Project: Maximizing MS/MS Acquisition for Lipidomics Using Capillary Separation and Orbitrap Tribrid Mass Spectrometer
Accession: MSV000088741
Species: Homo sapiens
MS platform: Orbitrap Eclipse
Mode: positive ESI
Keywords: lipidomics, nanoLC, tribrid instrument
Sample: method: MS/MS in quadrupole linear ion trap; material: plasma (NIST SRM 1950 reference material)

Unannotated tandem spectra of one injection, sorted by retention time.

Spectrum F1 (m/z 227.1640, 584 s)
peak_mz | rel. int.
54.984 | 1000
83.115 | 596
72.913 | 186
109.082 | 156
95.051 | 150
209.120 | 138
69.013 | 132
121.133 | 128
123.062 | 84
85.007 | 80

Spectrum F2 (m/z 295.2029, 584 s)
peak_mz | rel. int.
225.011 | 1000
56.978 | 286
73.010 | 237
91.099 | 229
227.001 | 186
221.209 | 147
277.150 | 120
133.003 | 100
85.054 | 93
131.085 | 93

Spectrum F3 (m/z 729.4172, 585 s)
peak_mz | rel. int.
216.031 | 1000
515.432 | 726
123.140 | 442
202.110 | 315
301.172 | 221
158.931 | 215
314.145 | 172
485.206 | 163
711.479 | 161
99.960 | 153

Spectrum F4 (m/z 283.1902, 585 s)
peak_mz | rel. int.
142.023 | 1000
88.073 | 383
54.941 | 106
123.049 | 64
265.143 | 58
56.971 | 57
95.077 | 47
83.057 | 47
69.003 | 40
109.074 | 38

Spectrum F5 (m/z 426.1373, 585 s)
peak_mz | rel. int.
202.101 | 1000
102.042 | 792
302.166 | 775
326.227 | 571
184.125 | 569
101.066 | 473
84.107 | 413
111.004 | 312
285.151 | 307
228.860 | 305

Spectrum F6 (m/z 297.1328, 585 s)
peak_mz | rel. int.
132.972 | 1000
227.010 | 208
279.125 | 90
68.961 | 80
81.007 | 78
56.999 | 77
225.015 | 69
123.056 | 64
107.046 | 62
54.962 | 56

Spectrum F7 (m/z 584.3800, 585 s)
peak_mz | rel. int.
216.168 | 1000
371.208 | 800
202.051 | 309
102.054 | 215
284.141 | 212
324.233 | 142
184.110 | 122
485.336 | 81
84.060 | 74
385.273 | 72

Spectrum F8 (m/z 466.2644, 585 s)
peak_mz | rel. int.
123.036 | 1000
99.051 | 707
202.097 | 707
97.081 | 558
184.068 | 462
113.086 | 455
68.971 | 388
115.041 | 382
81.099 | 331
124.054 | 322

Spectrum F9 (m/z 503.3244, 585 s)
peak_mz | rel. int.
467.328 | 1000
86.083 | 601
123.132 | 288
298.932 | 195
409.157 | 192
202.140 | 180
121.077 | 165
102.088 | 162
485.213 | 135
285.143 | 113

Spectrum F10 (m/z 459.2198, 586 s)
peak_mz | rel. int.
224.985 | 1000
239.107 | 770
221.079 | 655
148.992 | 631
122.988 | 453
298.889 | 451
167.000 | 442
299.271 | 408
133.118 | 392
119.080 | 352

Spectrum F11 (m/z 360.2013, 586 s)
peak_mz | rel. int.
102.111 | 1000
99.107 | 674
159.018 | 635
123.139 | 607
201.984 | 438
216.139 | 403
163.019 | 395
260.103 | 384
81.029 | 351
85.003 | 334

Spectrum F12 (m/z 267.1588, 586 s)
peak_mz | rel. int.
56.993 | 1000
249.188 | 968
122.998 | 855
133.101 | 771
109.064 | 651
95.078 | 570
148.949 | 509
81.063 | 494
135.061 | 471
99.029 | 433

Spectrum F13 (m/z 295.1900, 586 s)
peak_mz | rel. int.
226.035 | 1000
253.004 | 771
225.001 | 449
226.975 | 255
91.111 | 252
210.003 | 251
73.042 | 230
56.932 | 208
221.242 | 191
222.216 | 181

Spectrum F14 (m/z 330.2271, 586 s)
peak_mz | rel. int.
330.224 | 1000
115.015 | 938
123.158 | 928
85.004 | 405
91.038 | 351
190.010 | 276
80.982 | 236
85.973 | 227
56.990 | 220
148.980 | 198

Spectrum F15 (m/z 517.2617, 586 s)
peak_mz | rel. int.
499.284 | 1000
123.079 | 748
121.052 | 529
102.135 | 375
441.074 | 271
181.063 | 221
221.081 | 212
84.004 | 194
225.068 | 194
202.052 | 164

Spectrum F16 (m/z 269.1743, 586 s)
peak_mz | rel. int.
99.006 | 1000
54.951 | 319
81.018 | 62
123.062 | 60
57.007 | 57
251.122 | 55
83.012 | 40
95.094 | 40
97.114 | 39
69.074 | 34

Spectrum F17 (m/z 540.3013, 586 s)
peak_mz | rel. int.
123.073 | 1000
112.966 | 410
96.920 | 370
184.098 | 365
114.023 | 324
99.061 | 301
102.081 | 273
202.093 | 267
80.986 | 265
416.863 | 251

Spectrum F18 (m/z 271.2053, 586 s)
peak_mz | rel. int.
57.965 | 1000
254.129 | 721
123.106 | 634
140.046 | 545
57.009 | 339
115.066 | 321
104.084 | 310
167.013 | 274
201.012 | 233
214.164 | 232

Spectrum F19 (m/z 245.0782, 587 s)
peak_mz | rel. int.
227.126 | 1000
84.094 | 914
145.037 | 833
126.040 | 454
181.169 | 379
163.031 | 348
81.030 | 318
125.038 | 312
54.912 | 302
202.075 | 293

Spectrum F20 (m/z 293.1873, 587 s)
peak_mz | rel. int.
123.098 | 1000
202.118 | 889
102.096 | 625
81.016 | 407
145.022 | 339
275.162 | 325
193.096 | 270
121.107 | 251
149.041 | 246
57.049 | 230

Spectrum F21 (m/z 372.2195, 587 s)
peak_mz | rel. int.
176.079 | 1000
286.039 | 284
129.017 | 239
91.069 | 229
123.131 | 175
73.022 | 175
216.103 | 162
111.037 | 160
148.087 | 153
158.164 | 139

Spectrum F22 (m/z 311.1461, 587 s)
peak_mz | rel. int.
239.043 | 1000
221.110 | 813
224.974 | 451
91.024 | 225
73.013 | 214
123.102 | 195
147.066 | 155
251.150 | 128
293.174 | 125
84.962 | 104

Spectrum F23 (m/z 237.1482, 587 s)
peak_mz | rel. int.
179.113 | 1000
121.076 | 712
177.190 | 638
163.116 | 622
219.110 | 573
57.005 | 564
149.014 | 541
191.018 | 500
181.080 | 495
109.098 | 489

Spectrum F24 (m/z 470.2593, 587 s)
peak_mz | rel. int.
453.192 | 1000
102.077 | 888
169.190 | 418
123.158 | 409
452.240 | 397
202.017 | 395
184.109 | 349
370.283 | 245
111.020 | 226
155.008 | 193

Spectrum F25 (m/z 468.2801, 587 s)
peak_mz | rel. int.
123.050 | 1000
142.072 | 880
97.096 | 801
99.097 | 791
102.137 | 753
101.066 | 624
449.971 | 530
113.039 | 523
183.977 | 466
202.185 | 454

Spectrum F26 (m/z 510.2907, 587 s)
peak_mz | rel. int.
123.086 | 1000
99.051 | 754
202.057 | 672
483.825 | 471
184.158 | 392
302.130 | 385
113.046 | 382
97.104 | 376
391.878 | 318
492.239 | 318

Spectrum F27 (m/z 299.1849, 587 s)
peak_mz | rel. int.
281.116 | 1000
165.043 | 217
135.075 | 102
117.068 | 84
68.989 | 71
163.036 | 63
164.016 | 54
195.101 | 49
107.072 | 48
111.090 | 41

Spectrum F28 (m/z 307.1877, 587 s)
peak_mz | rel. int.
121.087 | 1000
289.146 | 786
123.074 | 633
249.106 | 432
165.032 | 413
81.024 | 399
233.166 | 386
95.092 | 343
189.055 | 335
271.072 | 334

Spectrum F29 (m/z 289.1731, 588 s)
peak_mz | rel. int.
147.973 | 1000
166.079 | 637
271.179 | 189
99.030 | 171
121.067 | 133
81.004 | 129
123.117 | 128
109.046 | 123
97.018 | 121
84.994 | 119

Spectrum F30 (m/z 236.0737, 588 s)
peak_mz | rel. int.
236.070 | 1000
219.052 | 429
141.013 | 225
57.014 | 215
180.039 | 193
95.046 | 140
179.021 | 74
104.051 | 69
58.034 | 64
218.148 | 62

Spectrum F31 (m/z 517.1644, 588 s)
peak_mz | rel. int.
499.183 | 1000
123.082 | 488
121.029 | 308
441.081 | 200
224.953 | 190
102.101 | 179
239.064 | 176
202.091 | 167
221.101 | 165
317.101 | 149

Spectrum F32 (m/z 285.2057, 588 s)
peak_mz | rel. int.
84.076 | 1000
267.222 | 382
123.032 | 378
85.054 | 299
95.108 | 297
99.048 | 290
202.161 | 286
56.953 | 278
144.992 | 236
109.126 | 227

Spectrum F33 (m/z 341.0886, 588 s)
peak_mz | rel. int.
177.018 | 1000
91.085 | 600
72.937 | 596
99.051 | 419
133.106 | 289
324.898 | 254
123.059 | 195
323.176 | 166
209.074 | 143
57.987 | 109

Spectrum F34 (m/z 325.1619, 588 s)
peak_mz | rel. int.
251.154 | 1000
123.113 | 966
265.120 | 557
109.122 | 474
307.019 | 461
202.059 | 456
56.970 | 447
111.142 | 438
81.013 | 434
193.035 | 420

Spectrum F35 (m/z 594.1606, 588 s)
peak_mz | rel. int.
577.184 | 1000
184.162 | 344
123.153 | 144
102.037 | 123
148.989 | 105
298.193 | 99
166.134 | 85
517.263 | 81
576.699 | 81
84.013 | 79

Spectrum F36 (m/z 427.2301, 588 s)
peak_mz | rel. int.
203.137 | 1000
139.137 | 302
185.118 | 283
216.095 | 193
202.153 | 167
123.069 | 154
71.066 | 141
121.127 | 131
143.056 | 106
56.996 | 87

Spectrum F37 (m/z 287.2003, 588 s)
peak_mz | rel. int.
201.019 | 1000
269.068 | 692
99.062 | 540
123.141 | 451
227.104 | 445
68.946 | 404
241.118 | 342
161.011 | 337
111.085 | 329
109.086 | 326

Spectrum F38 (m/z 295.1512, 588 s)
peak_mz | rel. int.
225.076 | 1000
91.008 | 353
57.023 | 194
226.955 | 186
221.073 | 161
277.208 | 139
73.011 | 126
123.126 | 105
133.077 | 101
85.038 | 90

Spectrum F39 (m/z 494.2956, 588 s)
peak_mz | rel. int.
123.068 | 1000
97.091 | 987
99.092 | 742
202.048 | 691
133.050 | 631
102.045 | 528
184.096 | 527
185.126 | 509
81.017 | 456
285.061 | 454

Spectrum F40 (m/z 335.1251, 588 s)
peak_mz | rel. int.
100.999 | 1000
97.077 | 984
99.008 | 819
122.110 | 777
95.096 | 768
56.991 | 719
169.087 | 606
113.072 | 598
102.076 | 597
202.050 | 580

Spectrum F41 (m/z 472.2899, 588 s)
peak_mz | rel. int.
102.080 | 1000
119.093 | 967
123.107 | 905
216.138 | 739
259.141 | 679
258.145 | 454
455.256 | 341
202.131 | 318
133.052 | 285
217.222 | 278

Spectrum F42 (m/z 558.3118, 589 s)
peak_mz | rel. int.
59.020 | 1000
117.076 | 670
123.016 | 409
175.119 | 373
119.162 | 360
115.039 | 333
216.040 | 267
540.142 | 258
522.196 | 236
113.013 | 231

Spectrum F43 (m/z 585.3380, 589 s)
peak_mz | rel. int.
216.119 | 1000
371.269 | 743
123.155 | 430
202.112 | 298
284.235 | 228
102.135 | 189
324.232 | 145
385.333 | 84
485.379 | 60
298.074 | 56

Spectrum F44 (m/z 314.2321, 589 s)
peak_mz | rel. int.
85.059 | 1000
91.045 | 977
92.085 | 593
148.971 | 426
225.125 | 424
149.985 | 362
54.913 | 353
81.053 | 245
100.084 | 164
123.134 | 157

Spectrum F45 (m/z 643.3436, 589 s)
peak_mz | rel. int.
216.117 | 1000
429.212 | 971
123.076 | 531
260.096 | 214
382.290 | 179
102.063 | 109
342.137 | 82
184.111 | 77
455.347 | 75
385.157 | 72

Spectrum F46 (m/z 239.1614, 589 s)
peak_mz | rel. int.
221.180 | 1000
91.015 | 638
123.010 | 591
56.996 | 581
105.037 | 467
109.065 | 371
179.068 | 365
89.046 | 311
193.211 | 301
163.138 | 300

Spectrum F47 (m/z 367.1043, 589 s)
peak_mz | rel. int.
203.029 | 1000
123.109 | 202
58.960 | 153
202.100 | 152
143.045 | 103
81.032 | 100
243.977 | 97
102.129 | 83
349.174 | 81
226.070 | 73

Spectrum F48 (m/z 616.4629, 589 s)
peak_mz | rel. int.
117.088 | 1000
123.125 | 551
175.141 | 342
102.083 | 256
98.981 | 248
133.089 | 236
115.048 | 235
360.119 | 235
216.205 | 224
402.189 | 217

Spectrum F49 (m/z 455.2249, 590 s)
peak_mz | rel. int.
119.016 | 1000
102.119 | 649
133.074 | 616
86.074 | 551
437.236 | 388
184.019 | 308
168.170 | 255
97.120 | 255
202.230 | 236
367.157 | 218

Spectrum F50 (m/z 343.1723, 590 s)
peak_mz | rel. int.
123.075 | 1000
202.092 | 942
163.012 | 820
143.052 | 587
325.299 | 538
178.960 | 496
91.088 | 459
145.032 | 438
105.071 | 435
95.067 | 430

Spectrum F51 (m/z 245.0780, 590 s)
peak_mz | rel. int.
115.140 | 1000
69.024 | 477
102.084 | 453
84.018 | 378
101.035 | 368
228.145 | 367
98.980 | 340
146.098 | 300
97.075 | 267
109.046 | 267

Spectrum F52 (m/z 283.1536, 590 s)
peak_mz | rel. int.
142.028 | 1000
88.081 | 379
55.005 | 120
109.038 | 23
265.153 | 21
57.033 | 21

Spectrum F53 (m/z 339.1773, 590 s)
peak_mz | rel. int.
202.093 | 1000
123.080 | 942
143.044 | 682
321.142 | 660
81.096 | 517
57.064 | 375
216.127 | 302
293.061 | 274
184.116 | 264
102.071 | 263

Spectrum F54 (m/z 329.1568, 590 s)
peak_mz | rel. int.
98.994 | 1000
123.065 | 237
254.987 | 237
197.068 | 174
175.035 | 127
183.070 | 126
137.035 | 120
240.103 | 113
239.112 | 102
194.966 | 92

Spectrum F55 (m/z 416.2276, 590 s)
peak_mz | rel. int.
216.132 | 1000
119.080 | 833
202.117 | 602
120.075 | 519
123.127 | 493
158.960 | 99
284.106 | 97
84.019 | 71
99.116 | 68
81.051 | 66

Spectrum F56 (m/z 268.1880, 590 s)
peak_mz | rel. int.
250.284 | 1000
249.959 | 885
134.103 | 511
57.029 | 479
226.106 | 440
133.019 | 384
110.130 | 327
123.047 | 307
96.988 | 302
177.046 | 292

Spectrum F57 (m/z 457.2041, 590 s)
peak_mz | rel. int.
123.048 | 1000
119.043 | 344
202.093 | 342
335.193 | 266
200.186 | 258
132.993 | 239
257.154 | 237
371.268 | 235
137.011 | 229
439.183 | 207

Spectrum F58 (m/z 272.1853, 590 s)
peak_mz | rel. int.
57.914 | 1000
254.225 | 802
123.109 | 670
140.053 | 586
201.037 | 432
56.933 | 425
115.115 | 355
81.049 | 339
111.118 | 256
99.964 | 226

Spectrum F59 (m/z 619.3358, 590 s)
peak_mz | rel. int.
419.256 | 1000
202.132 | 725
136.078 | 374
383.250 | 324
553.254 | 155
216.113 | 155
100.076 | 154
601.269 | 144
81.104 | 115
583.263 | 108

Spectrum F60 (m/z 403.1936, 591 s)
peak_mz | rel. int.
99.038 | 1000
122.981 | 964
202.149 | 775
225.970 | 756
296.084 | 621
225.011 | 551
240.012 | 534
284.700 | 522
239.108 | 437
222.174 | 424

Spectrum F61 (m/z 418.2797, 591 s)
peak_mz | rel. int.
123.087 | 1000
202.049 | 610
229.134 | 449
102.085 | 430
109.102 | 385
383.319 | 323
99.071 | 301
142.078 | 301
285.200 | 282
143.112 | 211

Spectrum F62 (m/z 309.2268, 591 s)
peak_mz | rel. int.
239.070 | 1000
221.069 | 840
225.053 | 489
91.012 | 213
123.045 | 211
147.006 | 179
73.047 | 173
202.045 | 130
165.075 | 126
56.982 | 124

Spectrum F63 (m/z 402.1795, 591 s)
peak_mz | rel. int.
123.088 | 1000
137.126 | 546
197.041 | 500
383.224 | 304
111.081 | 299
181.156 | 284
221.016 | 244
271.149 | 229
211.162 | 213
235.111 | 209

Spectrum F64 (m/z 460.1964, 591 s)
peak_mz | rel. int.
216.126 | 1000
246.071 | 941
123.073 | 696
119.124 | 382
360.132 | 280
159.044 | 244
102.111 | 237
133.078 | 222
202.054 | 197
149.024 | 187

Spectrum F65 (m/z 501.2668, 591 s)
peak_mz | rel. int.
123.007 | 1000
255.106 | 599
102.116 | 569
401.246 | 383
483.274 | 378
181.035 | 346
237.012 | 319
202.054 | 318
311.117 | 307
137.051 | 303

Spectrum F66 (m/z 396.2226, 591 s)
peak_mz | rel. int.
296.105 | 1000
101.058 | 908
122.951 | 825
378.071 | 809
216.103 | 732
95.108 | 676
97.041 | 639
98.954 | 634
133.115 | 567
124.026 | 427

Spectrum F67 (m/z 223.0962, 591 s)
peak_mz | rel. int.
149.996 | 1000
149.044 | 474
178.003 | 66
56.996 | 42
182.078 | 40
89.056 | 37
206.141 | 37
100.051 | 34
164.076 | 30
168.063 | 29

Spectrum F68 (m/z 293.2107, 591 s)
peak_mz | rel. int.
101.064 | 1000
123.094 | 865
202.120 | 823
102.047 | 692
81.081 | 419
193.185 | 337
144.971 | 297
275.128 | 263
149.062 | 258
143.125 | 252

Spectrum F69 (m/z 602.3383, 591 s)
peak_mz | rel. int.
123.036 | 1000
584.426 | 834
97.054 | 793
99.070 | 658
132.937 | 491
584.062 | 469
101.045 | 419
202.033 | 414
113.073 | 369
111.070 | 366

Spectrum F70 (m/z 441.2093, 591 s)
peak_mz | rel. int.
99.033 | 1000
123.102 | 907
202.065 | 607
102.117 | 469
184.130 | 436
352.057 | 379
119.075 | 312
143.108 | 241
318.148 | 227
81.087 | 214

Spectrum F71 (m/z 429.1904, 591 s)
peak_mz | rel. int.
133.122 | 1000
119.107 | 963
68.979 | 125
146.992 | 70
135.060 | 67
129.064 | 65
358.996 | 57
149.011 | 56
99.064 | 46
81.049 | 45

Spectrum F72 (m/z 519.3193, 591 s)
peak_mz | rel. int.
102.089 | 1000
483.357 | 504
419.265 | 336
123.123 | 242
136.063 | 221
184.108 | 161
376.230 | 158
456.301 | 152
299.021 | 120
453.321 | 98

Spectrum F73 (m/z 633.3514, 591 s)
peak_mz | rel. int.
216.072 | 1000
202.083 | 564
526.342 | 397
123.112 | 369
419.247 | 321
533.325 | 292
425.783 | 276
485.326 | 261
325.751 | 229
284.733 | 224

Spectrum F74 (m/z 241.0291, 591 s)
peak_mz | rel. int.
56.969 | 1000
69.017 | 843
109.055 | 728
121.090 | 704
223.169 | 684
83.098 | 626
81.023 | 621
54.975 | 563
123.149 | 563
104.997 | 532

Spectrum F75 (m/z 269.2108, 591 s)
peak_mz | rel. int.
99.083 | 1000
54.965 | 303
56.993 | 181
251.181 | 125
69.005 | 120
83.051 | 118
123.123 | 118
81.081 | 106
97.064 | 93
209.133 | 87

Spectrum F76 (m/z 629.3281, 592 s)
peak_mz | rel. int.
260.170 | 1000
371.205 | 974
123.092 | 895
184.123 | 616
102.129 | 602
328.211 | 572
246.035 | 539
202.208 | 535
385.300 | 490
529.376 | 298

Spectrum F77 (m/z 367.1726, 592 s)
peak_mz | rel. int.
203.053 | 1000
243.938 | 220
123.088 | 206
58.962 | 157
202.125 | 116
84.076 | 100
225.983 | 99
349.210 | 83
143.051 | 80
144.917 | 74

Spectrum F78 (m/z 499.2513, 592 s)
peak_mz | rel. int.
123.030 | 1000
216.134 | 756
202.091 | 691
298.129 | 594
285.192 | 563
102.080 | 480
184.054 | 288
367.158 | 248
80.958 | 226
124.043 | 216

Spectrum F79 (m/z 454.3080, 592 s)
peak_mz | rel. int.
102.024 | 1000
184.195 | 408
100.993 | 335
123.056 | 305
354.191 | 236
128.082 | 214
97.025 | 179
99.104 | 170
202.148 | 131
111.022 | 102

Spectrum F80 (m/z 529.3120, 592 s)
peak_mz | rel. int.
102.120 | 1000
123.059 | 646
184.104 | 428
429.164 | 375
100.099 | 231
511.268 | 209
84.019 | 200
97.064 | 151
469.244 | 151
285.285 | 149

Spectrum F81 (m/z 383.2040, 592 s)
peak_mz | rel. int.
123.142 | 1000
203.049 | 712
109.032 | 618
365.243 | 429
202.194 | 393
137.122 | 286
193.100 | 277
81.011 | 275
95.055 | 266
209.046 | 249

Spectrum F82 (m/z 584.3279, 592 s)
peak_mz | rel. int.
216.113 | 1000
477.339 | 843
102.092 | 648
123.143 | 564
376.271 | 416
285.196 | 410
202.115 | 392
534.243 | 342
433.875 | 338
217.107 | 313

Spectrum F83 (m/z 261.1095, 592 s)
peak_mz | rel. int.
81.010 | 1000
219.025 | 917
83.093 | 896
201.010 | 760
243.244 | 756
215.074 | 738
145.092 | 665
123.064 | 648
173.057 | 621
69.019 | 570

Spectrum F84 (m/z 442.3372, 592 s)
peak_mz | rel. int.
216.099 | 1000
123.115 | 965
335.160 | 695
202.108 | 653
285.206 | 607
58.975 | 316
370.877 | 307
99.049 | 297
228.129 | 287
81.062 | 284

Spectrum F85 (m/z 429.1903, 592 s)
peak_mz | rel. int.
216.156 | 1000
133.086 | 581
119.079 | 553
134.075 | 348
120.058 | 316
123.138 | 285
68.967 | 92
159.024 | 82
359.895 | 71
80.971 | 56

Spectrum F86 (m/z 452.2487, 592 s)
peak_mz | rel. int.
452.242 | 1000
123.085 | 262
202.054 | 186
143.141 | 181
216.109 | 178
355.999 | 121
184.103 | 112
124.108 | 105
159.081 | 89
81.096 | 89

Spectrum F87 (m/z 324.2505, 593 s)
peak_mz | rel. int.
250.116 | 1000
202.088 | 435
144.987 | 254
123.067 | 183
84.000 | 115
58.977 | 111
102.076 | 107
101.078 | 98
143.081 | 86
95.121 | 86

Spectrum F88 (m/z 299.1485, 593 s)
peak_mz | rel. int.
281.091 | 1000
165.031 | 192
117.077 | 105
135.082 | 81
163.021 | 58
69.004 | 54
164.020 | 51
107.092 | 37
195.148 | 31
57.010 | 30

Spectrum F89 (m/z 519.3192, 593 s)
peak_mz | rel. int.
102.140 | 1000
484.314 | 567
123.112 | 510
420.070 | 361
133.038 | 302
202.099 | 282
184.229 | 192
119.077 | 184
457.381 | 170
183.830 | 167

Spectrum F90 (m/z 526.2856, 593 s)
peak_mz | rel. int.
375.743 | 1000
102.043 | 797
476.331 | 532
334.774 | 372
184.148 | 329
123.086 | 283
202.083 | 259
284.803 | 236
325.710 | 216
84.101 | 156

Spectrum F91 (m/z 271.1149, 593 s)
peak_mz | rel. int.
253.140 | 1000
197.088 | 814
213.201 | 620
211.162 | 463
56.921 | 370
171.195 | 358
159.109 | 348
123.100 | 325
95.109 | 319
109.048 | 313

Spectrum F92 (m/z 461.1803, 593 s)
peak_mz | rel. int.
133.136 | 1000
123.101 | 398
217.025 | 184
149.018 | 182
146.987 | 181
216.099 | 164
202.069 | 162
443.145 | 155
119.126 | 153
102.034 | 141

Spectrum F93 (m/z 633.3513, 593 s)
peak_mz | rel. int.
216.121 | 1000
202.143 | 913
123.097 | 664
527.396 | 616
217.128 | 460
203.005 | 311
285.221 | 262
84.063 | 213
420.136 | 211
427.068 | 209

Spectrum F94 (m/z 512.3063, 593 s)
peak_mz | rel. int.
184.142 | 1000
512.313 | 979
494.409 | 252
100.988 | 230
97.073 | 87
99.021 | 81
202.206 | 73
86.032 | 62
95.100 | 60
71.055 | 42

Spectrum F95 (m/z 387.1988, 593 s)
peak_mz | rel. int.
227.030 | 1000
255.047 | 963
123.069 | 959
225.085 | 732
241.095 | 676
181.047 | 514
195.103 | 401
143.070 | 396
299.046 | 366
197.142 | 358

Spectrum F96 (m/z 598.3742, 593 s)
peak_mz | rel. int.
246.116 | 1000
476.383 | 999
101.995 | 897
123.161 | 813
202.127 | 754
375.691 | 708
184.094 | 631
84.064 | 453
447.827 | 431
334.760 | 400

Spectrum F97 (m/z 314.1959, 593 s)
peak_mz | rel. int.
91.049 | 1000
85.004 | 744
225.108 | 670
54.962 | 575
92.050 | 540
149.028 | 508
149.991 | 384
81.022 | 358
123.102 | 161
83.065 | 138

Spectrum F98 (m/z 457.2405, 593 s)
peak_mz | rel. int.
123.045 | 1000
102.111 | 630
119.072 | 454
132.994 | 386
137.011 | 352
193.117 | 317
200.104 | 277
184.089 | 273
335.316 | 244
439.223 | 229

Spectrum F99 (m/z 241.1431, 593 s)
peak_mz | rel. int.
57.089 | 1000
82.969 | 683
69.011 | 647
81.098 | 516
135.056 | 505
223.161 | 502
142.114 | 501
95.099 | 499
54.945 | 488
100.075 | 485

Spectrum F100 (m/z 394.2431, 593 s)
peak_mz | rel. int.
209.080 | 1000
142.999 | 907
123.108 | 773
202.176 | 753
99.041 | 542
102.006 | 484
100.985 | 408
81.012 | 402
97.117 | 375
193.074 | 297

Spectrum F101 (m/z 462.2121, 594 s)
peak_mz | rel. int.
358.959 | 1000
429.115 | 330
133.069 | 203
341.035 | 191
149.006 | 142
73.036 | 139
119.100 | 126
91.013 | 99
147.075 | 89
166.898 | 84

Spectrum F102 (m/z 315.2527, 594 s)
peak_mz | rel. int.
133.080 | 1000
139.107 | 990
149.058 | 947
102.093 | 867
203.076 | 847
121.080 | 686
80.982 | 675
91.085 | 624
85.082 | 592
202.127 | 511

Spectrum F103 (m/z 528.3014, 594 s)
peak_mz | rel. int.
100.137 | 1000
87.043 | 431
102.079 | 304
99.103 | 283
123.146 | 280
202.101 | 275
58.934 | 265
97.029 | 262
285.154 | 255
101.028 | 245

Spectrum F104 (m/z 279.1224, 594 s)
peak_mz | rel. int.
149.001 | 1000
57.033 | 163
219.094 | 85
60.937 | 40
121.113 | 36
81.025 | 35
95.105 | 32
201.113 | 32
133.103 | 31
87.031 | 31

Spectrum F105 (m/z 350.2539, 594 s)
peak_mz | rel. int.
171.045 | 1000
202.109 | 804
143.009 | 609
133.104 | 387
216.068 | 387
184.162 | 373
99.038 | 185
144.999 | 168
80.981 | 164
102.072 | 164

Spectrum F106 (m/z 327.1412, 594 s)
peak_mz | rel. int.
99.013 | 1000
123.048 | 283
95.092 | 168
175.012 | 167
164.053 | 166
233.046 | 146
81.083 | 138
66.957 | 124
251.089 | 122
137.087 | 120

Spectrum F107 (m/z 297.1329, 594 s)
peak_mz | rel. int.
134.082 | 1000
133.059 | 636
280.236 | 384
123.068 | 365
167.048 | 311
57.000 | 270
81.039 | 270
99.008 | 266
109.100 | 241
226.978 | 238

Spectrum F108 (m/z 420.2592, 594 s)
peak_mz | rel. int.
171.070 | 1000
149.021 | 294
70.990 | 264
57.010 | 175
85.068 | 174
123.090 | 122
202.078 | 120
99.049 | 109
149.948 | 91
72.064 | 82

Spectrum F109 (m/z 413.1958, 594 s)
peak_mz | rel. int.
142.985 | 1000
133.044 | 779
123.102 | 602
267.231 | 442
119.051 | 401
202.059 | 351
395.155 | 334
111.045 | 300
81.038 | 271
251.045 | 256

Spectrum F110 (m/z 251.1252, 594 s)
peak_mz | rel. int.
58.924 | 1000
148.967 | 298
99.004 | 237
233.144 | 193
56.920 | 161
95.039 | 137
123.067 | 107
121.031 | 97
109.131 | 95
191.067 | 72

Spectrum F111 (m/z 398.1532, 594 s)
peak_mz | rel. int.
253.038 | 1000
123.045 | 245
279.194 | 161
216.013 | 102
98.945 | 85
81.049 | 76
380.090 | 72
184.179 | 69
113.029 | 68
363.098 | 65

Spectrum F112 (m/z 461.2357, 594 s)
peak_mz | rel. int.
461.237 | 1000
133.026 | 833
123.093 | 285
119.087 | 187
254.990 | 175
147.056 | 175
202.139 | 154
247.137 | 147
216.217 | 132
300.954 | 131

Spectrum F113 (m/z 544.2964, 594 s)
peak_mz | rel. int.
114.029 | 1000
526.176 | 846
123.146 | 663
526.652 | 653
202.009 | 558
102.132 | 552
285.181 | 481
509.261 | 463
101.050 | 453
115.086 | 426

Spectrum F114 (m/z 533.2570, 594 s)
peak_mz | rel. int.
239.062 | 1000
123.128 | 890
225.139 | 743
221.077 | 574
216.129 | 508
202.103 | 434
426.256 | 431
285.202 | 415
325.779 | 390
102.064 | 379

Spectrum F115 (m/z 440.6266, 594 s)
peak_mz | rel. int.
202.036 | 1000
123.080 | 941
102.089 | 677
184.143 | 647
80.928 | 373
143.028 | 364
317.819 | 355
84.109 | 334
334.800 | 314
284.019 | 277

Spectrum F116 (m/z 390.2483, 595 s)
peak_mz | rel. int.
202.112 | 1000
123.115 | 995
285.325 | 955
102.102 | 838
216.088 | 610
143.091 | 468
184.145 | 449
203.061 | 390
81.075 | 351
84.030 | 276

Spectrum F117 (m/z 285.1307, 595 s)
peak_mz | rel. int.
84.046 | 1000
202.184 | 329
99.096 | 274
123.119 | 246
144.979 | 221
143.072 | 211
85.088 | 206
56.895 | 198
267.283 | 192
81.034 | 188

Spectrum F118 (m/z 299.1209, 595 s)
peak_mz | rel. int.
281.106 | 1000
165.078 | 196
117.055 | 107
135.043 | 87
163.003 | 64
69.047 | 56
164.022 | 51
107.098 | 35
111.036 | 27
83.097 | 27
